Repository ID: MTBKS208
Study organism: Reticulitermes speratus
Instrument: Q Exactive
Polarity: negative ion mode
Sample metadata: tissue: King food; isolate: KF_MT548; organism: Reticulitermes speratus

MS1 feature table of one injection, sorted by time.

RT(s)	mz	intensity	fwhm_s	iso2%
3565	393.822	9.6e3	25	-
3565	637.805	9.5e3	30	-
3565	303.941	9.1e3	12	-
3565	658.720	8.9e3	17	-
3565	452.006	8.8e3	30	-
3565	410.867	8.7e3	25	-
3565	368.009	8.2e3	24	-
3565	721.671	8.2e3	22	-
3565	450.870	7.9e3	22	-
3567	399.857	5.3e4	107	-
3567	383.883	4.8e4	129	-
3567	384.057	4.8e4	27	-
3567	387.877	4.5e4	96	-
3567	281.951	4.4e4	96	-
3567	247.984	4.3e4	95	-
3567	239.950	4.2e4	107	-
3567	264.031	3.4e4	99	-
3567	266.970	3.4e4	27	-
3567	483.836	2.6e4	24	-
3567	621.734	2.0e4	10	-
3567	420.843	1.9e4	27	-
3567	361.973	1.7e4	27	-
3567	551.751	1.7e4	25	-
3567	349.947	1.6e4	59	-
3567	504.805	1.5e4	12	-
3567	518.240	1.3e4	12	-
3567	453.967	1.3e4	57	-
3567	555.802	1.3e4	7	-
3567	371.903	1.2e4	27	-
3567	451.871	1.1e4	30	-
3567	549.786	9.2e3	10	-
3567	524.889	8.0e3	24	-
